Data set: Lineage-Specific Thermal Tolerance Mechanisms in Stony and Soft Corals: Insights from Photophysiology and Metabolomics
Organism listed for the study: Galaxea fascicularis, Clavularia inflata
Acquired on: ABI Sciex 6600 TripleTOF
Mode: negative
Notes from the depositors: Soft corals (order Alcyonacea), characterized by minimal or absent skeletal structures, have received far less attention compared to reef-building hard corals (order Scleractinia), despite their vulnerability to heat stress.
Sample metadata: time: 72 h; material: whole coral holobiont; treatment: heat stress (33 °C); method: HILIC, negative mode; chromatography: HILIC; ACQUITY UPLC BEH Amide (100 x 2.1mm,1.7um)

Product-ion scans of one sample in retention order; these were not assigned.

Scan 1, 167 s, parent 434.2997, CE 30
140.968 17
142.972 26
176.982 38
193.982 50
248.968 45
255.226 51
380.152 14
380.172 21
398.198 100

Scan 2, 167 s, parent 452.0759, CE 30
143.121 11
155.125 13
219.975 12
235.971 19
245.106 7
276.995 7
320.986 34
408.089 8
408.106 8
452.081 100

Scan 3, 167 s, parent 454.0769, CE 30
155.122 16
221.969 36
237.973 18
282.984 12
304.971 17
322.979 27
322.992 21
410.077 10
410.096 18
454.075 100

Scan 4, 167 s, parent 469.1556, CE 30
199.976 12
379.166 100
415.227 17
433.191 18

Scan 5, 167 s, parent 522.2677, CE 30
464.307 100
464.329 49
522.271 12

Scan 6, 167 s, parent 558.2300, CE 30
283.263 24
508.339 65
522.255 100

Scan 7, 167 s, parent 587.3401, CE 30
196.043 9
421.269 10
433.074 56
462.299 100
522.252 21
537.371 57
541.312 11
542.325 63
560.319 18
560.339 19

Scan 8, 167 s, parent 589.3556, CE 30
464.311 100
543.319 22
544.333 15
544.362 5
562.336 5
562.361 7

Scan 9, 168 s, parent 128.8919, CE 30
128.894 100

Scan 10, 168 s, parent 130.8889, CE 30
130.490 4
130.889 100

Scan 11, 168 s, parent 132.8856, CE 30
97.928 10
132.885 100

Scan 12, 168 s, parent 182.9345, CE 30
61.986 42
61.991 42
124.992 60
137.017 21
152.919 22
152.927 100
180.924 48

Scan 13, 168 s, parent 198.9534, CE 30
42.999 98
180.940 100

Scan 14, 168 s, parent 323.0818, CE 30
57.976 8
112.010 7
120.055 6
154.044 100

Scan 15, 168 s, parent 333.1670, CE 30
41.999 4
258.908 16
258.918 36
260.923 100

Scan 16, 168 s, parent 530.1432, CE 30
120.013 6
148.007 23
224.079 5
244.083 5
255.231 73
280.083 6
462.301 8
480.242 13
480.306 100
494.230 33

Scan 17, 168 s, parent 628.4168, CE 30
218.103 10
236.109 7
311.282 4
365.308 14
365.324 15
409.306 100
480.298 5
592.217 8
628.422 34

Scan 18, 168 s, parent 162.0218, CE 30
61.989 100

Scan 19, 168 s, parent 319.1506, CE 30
41.999 50
43.001 11
52.019 6
112.088 100
257.951 28

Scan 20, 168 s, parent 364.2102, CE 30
146.869 100

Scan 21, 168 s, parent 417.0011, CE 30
99.055 7
139.031 12
211.989 20
247.960 8
255.980 100
291.954 77

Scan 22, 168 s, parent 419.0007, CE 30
211.985 46
213.988 62
255.976 76
257.979 94
293.951 100

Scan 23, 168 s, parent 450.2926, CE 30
78.957 20
140.014 47
196.033 36
196.046 32
253.259 100
389.236 45

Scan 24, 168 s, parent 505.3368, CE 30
152.999 7
237.065 2
267.268 5
403.248 1
421.253 2
503.740 2
505.336 100

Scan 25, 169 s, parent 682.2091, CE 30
409.311 52
411.317 46
546.181 43
562.161 26
578.214 95
590.166 100
628.408 66
628.430 41
630.429 78
630.457 30

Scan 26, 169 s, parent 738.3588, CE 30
94.926 38
540.279 25
570.286 72
584.302 45
614.316 44
658.342 56
688.379 33
688.426 100
688.467 20
702.348 37

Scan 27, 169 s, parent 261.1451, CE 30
59.014 43
139.062 100

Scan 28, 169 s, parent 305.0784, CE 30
41.999 24
46.996 33
92.928 35
139.050 100

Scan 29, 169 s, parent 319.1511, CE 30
41.999 59
112.088 100
155.100 72

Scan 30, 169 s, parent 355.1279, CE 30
41.015 6
41.999 45
87.972 5
105.045 16
112.086 24
142.973 5
155.092 41
208.120 100
